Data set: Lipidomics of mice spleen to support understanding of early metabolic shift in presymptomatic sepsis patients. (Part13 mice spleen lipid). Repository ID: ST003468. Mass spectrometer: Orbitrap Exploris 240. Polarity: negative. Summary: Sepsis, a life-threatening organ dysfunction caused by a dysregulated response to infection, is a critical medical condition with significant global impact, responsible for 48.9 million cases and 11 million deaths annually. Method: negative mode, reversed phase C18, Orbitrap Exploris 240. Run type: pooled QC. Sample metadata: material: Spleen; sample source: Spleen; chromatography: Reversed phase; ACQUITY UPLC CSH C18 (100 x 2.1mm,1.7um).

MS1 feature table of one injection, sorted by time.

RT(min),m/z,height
14.41,1426.174,4.5e5
14.41,873.677,3.9e5
14.41,992.662,3.8e5
14.41,1434.219,3.0e5
14.41,1438.216,3.0e5
14.41,1205.178,2.6e5
14.42,1463.206,5.9e5
14.42,1225.225,5.9e5
14.42,1301.245,5.4e5
14.42,1435.215,4.6e5
14.42,1223.226,3.8e5
14.42,1228.218,2.6e5
14.43,1457.203,1.7e6
14.43,1103.189,5.5e5
14.43,1474.211,3.6e5
14.44,1264.141,6.7e5
14.44,1279.280,3.8e5
14.46,1099.272,2.7e6
14.46,965.194,1.7e6
14.46,298.047,1.4e6
14.46,299.043,1.0e6
14.46,1026.253,9.9e5
14.46,1395.123,9.3e5
14.46,877.216,9.1e5
14.46,876.147,6.6e5
14.46,203.074,5.5e5
14.46,349.343,4.3e5
14.46,1451.261,4.0e5
14.46,206.997,3.7e5
14.46,226.966,3.6e5
14.46,954.231,3.6e5
14.46,349.093,3.3e5
14.46,970.194,3.1e5
14.46,348.843,3.1e5
14.46,294.953,3.0e5
14.46,372.901,2.8e5
14.46,1495.265,2.8e5
14.46,349.592,2.7e5
14.47,1463.331,2.3e6
14.47,1458.204,2.2e6
14.47,966.194,1.8e6
14.47,967.194,1.7e6
14.47,1367.149,1.6e6
14.47,1396.529,1.3e6
14.47,1173.289,1.2e6
14.47,1395.575,1.1e6
14.47,203.087,1.1e6
14.47,1027.248,1.1e6
14.47,1421.347,1.0e6
14.47,1342.264,9.3e5
14.47,1025.249,9.3e5
14.47,1408.324,7.2e5
14.47,951.232,7.2e5
14.47,1443.242,6.6e5
14.47,803.196,5.7e5
14.47,446.905,5.1e5
14.47,576.864,3.5e5
14.47,440.888,3.1e5
14.47,384.935,3.1e5
14.47,1488.296,2.7e5
14.47,996.077,2.6e5
14.48,1462.203,1.1e6
14.48,1430.331,3.5e5
14.48,201.071,3.2e5
14.48,1084.148,3.1e5
14.48,1490.285,2.9e5
14.49,1233.257,2.8e6
14.49,1476.212,8.1e5
14.49,1470.315,6.4e5
14.49,1464.205,3.5e5
14.50,1475.215,4.5e5
14.50,1448.236,3.1e5
14.50,1012.127,3.0e5
14.51,1487.219,3.7e5
14.54,1361.207,1.2e6
14.55,1347.161,3.8e5
14.56,1285.193,1.6e6
14.56,1283.193,9.4e5
14.56,1345.163,5.2e5
14.56,1314.206,4.8e5
14.57,694.635,9.3e5
14.57,1375.248,3.3e5
14.57,684.607,2.6e5
14.58,1162.164,2.2e6
14.58,1089.126,6.0e5
14.58,1164.163,4.9e5
14.58,1332.169,4.6e5
14.58,1352.230,4.5e5
14.58,1119.209,4.0e5
14.58,995.078,3.0e5
14.58,668.619,3.0e5
14.60,1331.306,8.9e5
14.60,1260.345,3.8e5
14.60,1259.343,2.9e5
14.61,1342.195,5.7e5
14.61,311.169,4.4e5
14.61,1425.339,4.4e5
14.61,1350.233,3.0e5
14.62,1097.201,2.6e6
14.62,1026.163,1.3e6
